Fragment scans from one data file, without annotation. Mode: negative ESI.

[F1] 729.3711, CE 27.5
685.380 : 100 / 150.069 : 48 / 163.077 : 39 / 625.359 : 24 / 686.384 : 23 / 418.309 : 23 / 419.316 : 16 / 481.318 : 12 / 179.108 : 11 / 463.308 : 11 / 404.293 : 10 / 462.299 : 10 / 643.372 : 9 / 61.988 : 9 / 59.014 : 8 / 145.030 : 7 / 164.083 : 6 / 435.311 : 6 / 626.363 : 6 / 480.308 : 6 / 149.061 : 5 / 75.009 : 5

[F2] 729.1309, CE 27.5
109.030 : 100 / 193.051 : 10 / 161.025 : 8 / 447.093 : 6 / 281.030 : 5

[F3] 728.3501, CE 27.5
61.988 : 100

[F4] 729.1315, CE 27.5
109.030 : 100 / 193.051 : 10 / 161.025 : 9 / 447.094 : 6

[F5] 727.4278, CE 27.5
683.437 : 100 / 61.988 : 26 / 684.442 : 22 / 291.197 : 19 / 309.207 : 17 / 491.376 : 17 / 247.207 : 11 / 383.244 : 11 / 473.363 : 10 / 609.401 : 6 / 181.160 : 5 / 277.181 : 5 / 429.374 : 4

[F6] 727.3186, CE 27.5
88.988 : 100 / 60.993 : 18 / 89.024 : 12

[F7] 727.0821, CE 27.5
116.929 : 100 / 609.146 : 12 / 99.926 : 11 / 300.028 : 6 / 117.929 : 6

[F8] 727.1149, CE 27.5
607.110 : 100 / 311.020 : 60 / 461.051 : 21 / 608.114 : 19 / 310.012 : 17 / 460.043 : 12 / 339.015 : 11 / 75.009 : 10 / 283.025 : 7 / 607.233 : 6 / 581.131 : 6 / 199.040 : 6 / 267.029 : 5 / 312.023 : 5 / 227.035 : 5 / 283.134 : 5 / 239.035 : 5 / 255.029 : 4

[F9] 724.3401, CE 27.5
61.988 : 100

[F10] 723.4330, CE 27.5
277.217 : 100 / 209.118 : 75 / 278.221 : 11 / 227.129 : 11 / 253.093 : 9 / 235.082 : 5 / 210.122 : 5 / 59.014 : 4

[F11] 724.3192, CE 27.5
61.988 : 100

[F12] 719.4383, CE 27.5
277.217 : 100 / 223.134 : 76 / 253.093 : 10 / 278.221 : 10 / 205.123 : 8 / 195.139 : 7 / 59.014 : 5 / 224.137 : 5 / 235.082 : 5 / 459.223 : 5

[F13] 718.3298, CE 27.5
61.988 : 100

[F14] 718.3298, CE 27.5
61.988 : 100

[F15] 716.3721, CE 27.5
61.988 : 100

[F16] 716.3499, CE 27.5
61.988 : 100

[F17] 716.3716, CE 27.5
61.988 : 100

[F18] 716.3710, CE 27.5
61.988 : 100

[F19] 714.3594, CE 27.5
61.988 : 100

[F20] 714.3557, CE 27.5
61.988 : 100

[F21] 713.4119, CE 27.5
669.422 : 100 / 61.988 : 26 / 670.427 : 21 / 477.360 : 18 / 277.181 : 12 / 291.196 : 11 / 295.191 : 11 / 309.207 : 11 / 459.345 : 8 / 383.244 : 8 / 595.385 : 6 / 247.206 : 6 / 233.190 : 6 / 369.227 : 6 / 59.014 : 5 / 415.358 : 5 / 181.160 : 4 / 211.133 : 4

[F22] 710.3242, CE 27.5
61.988 : 100

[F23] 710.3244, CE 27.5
61.988 : 100

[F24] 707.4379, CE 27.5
211.134 : 100 / 277.217 : 54 / 183.139 : 7 / 253.094 : 6 / 212.137 : 5 / 278.220 : 5 / 447.220 : 5

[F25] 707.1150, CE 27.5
96.960 : 100

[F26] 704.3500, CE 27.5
61.988 : 100

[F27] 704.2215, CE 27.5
61.988 : 100

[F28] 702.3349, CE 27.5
61.988 : 100

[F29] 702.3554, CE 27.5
61.988 : 100

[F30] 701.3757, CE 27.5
211.134 : 100 / 447.224 : 8 / 183.139 : 6 / 59.014 : 6 / 212.138 : 6

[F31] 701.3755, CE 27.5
211.134 : 100 / 447.224 : 13 / 59.014 : 11 / 61.988 : 9 / 183.139 : 8 / 657.418 : 8 / 212.137 : 5

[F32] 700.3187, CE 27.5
61.988 : 100

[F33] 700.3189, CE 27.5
61.988 : 100

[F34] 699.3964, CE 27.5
655.406 : 100 / 61.988 : 65 / 59.014 : 37 / 656.412 : 20 / 463.344 : 18 / 277.181 : 12 / 263.165 : 11 / 295.192 : 10 / 445.334 : 9 / 281.176 : 8 / 369.228 : 7 / 581.369 : 7 / 355.213 : 6 / 401.343 : 6 / 233.191 : 6

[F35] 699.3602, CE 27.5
655.370 : 100 / 150.069 : 34 / 493.317 : 29 / 656.373 : 19 / 492.310 : 19 / 179.108 : 19 / 163.077 : 14 / 313.202 : 11 / 164.084 : 8

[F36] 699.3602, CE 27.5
655.370 : 100 / 150.069 : 34 / 493.317 : 29 / 656.373 : 19 / 492.310 : 19 / 179.108 : 19 / 163.077 : 14 / 313.202 : 11 / 164.084 : 8

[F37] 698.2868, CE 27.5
61.988 : 100

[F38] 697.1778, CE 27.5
59.014 : 100

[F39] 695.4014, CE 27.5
209.118 : 100 / 249.186 : 47 / 227.129 : 11 / 253.093 : 8 / 210.122 : 6 / 83.050 : 4

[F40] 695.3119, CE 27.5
59.014 : 100 / 695.311 : 45 / 78.959 : 12

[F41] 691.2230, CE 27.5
119.050 : 100

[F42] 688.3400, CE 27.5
61.988 : 100

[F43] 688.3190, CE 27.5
61.988 : 100

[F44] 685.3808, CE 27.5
641.391 : 100 / 150.069 : 60 / 479.338 : 38 / 179.108 : 32 / 478.331 : 27 / 163.077 : 25 / 685.379 : 19 / 642.392 : 17 / 299.223 : 16 / 164.084 : 13 / 165.056 : 6 / 480.341 : 6 / 59.014 : 5 / 149.061 : 5 / 461.332 : 4

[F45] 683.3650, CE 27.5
639.375 : 100 / 150.069 : 48 / 477.322 : 33 / 476.315 : 28 / 163.077 : 26 / 179.108 : 25 / 640.379 : 17 / 297.207 : 14 / 164.084 : 10 / 683.367 : 5 / 459.312 : 4

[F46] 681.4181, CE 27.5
61.988 : 100

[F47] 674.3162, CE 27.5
78.959 : 100 / 171.006 : 62 / 502.302 : 13 / 674.311 : 9 / 96.970 : 6

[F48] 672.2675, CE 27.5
61.988 : 100 / 447.256 : 12 / 533.258 : 5 / 489.264 : 4

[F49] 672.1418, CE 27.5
609.146 : 100 / 300.027 : 87 / 271.025 : 44 / 301.034 : 35 / 255.029 : 17 / 151.004 : 10 / 610.149 : 9 / 243.029 : 8 / 178.998 : 5 / 272.028 : 4

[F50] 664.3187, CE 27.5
61.988 : 100

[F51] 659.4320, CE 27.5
59.014 : 100

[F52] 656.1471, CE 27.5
593.151 : 100 / 284.033 : 92 / 255.030 : 54 / 285.040 : 35 / 61.988 : 30 / 227.035 : 28 / 594.154 : 16 / 256.035 : 6 / 151.004 : 4

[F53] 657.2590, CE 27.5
116.929 : 100 / 99.926 : 15 / 117.929 : 5 / 61.988 : 4 / 117.020 : 4

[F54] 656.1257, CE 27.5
593.131 : 100 / 285.040 : 69 / 284.033 : 55 / 255.030 : 46 / 61.988 : 36 / 227.035 : 23 / 594.134 : 15 / 145.030 : 11 / 256.037 : 8 / 229.050 : 7 / 96.960 : 5 / 151.004 : 5 / 119.051 : 5

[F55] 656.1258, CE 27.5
593.130 : 100 / 285.040 : 56 / 61.988 : 51 / 284.033 : 49 / 255.030 : 37 / 227.035 : 21 / 594.134 : 15 / 145.030 : 10 / 256.036 : 6 / 229.050 : 5

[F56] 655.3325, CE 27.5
59.014 : 100 / 141.017 : 72 / 116.929 : 27 / 61.988 : 5 / 277.217 : 4

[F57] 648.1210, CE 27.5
109.030 : 100 / 160.041 : 65 / 366.083 : 35 / 193.051 : 10 / 161.025 : 6 / 281.031 : 5 / 191.035 : 4

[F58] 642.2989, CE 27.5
61.988 : 100

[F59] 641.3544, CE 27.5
211.134 : 100 / 183.139 : 7 / 212.137 : 5 / 447.223 : 5 / 253.093 : 5

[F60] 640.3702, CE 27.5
61.988 : 100

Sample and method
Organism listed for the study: Nephrolepis auriculata
MS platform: Q Exactive
Study: Reference metabolome of Nephrolepis auriculata, several tissues, redundant spectra removed
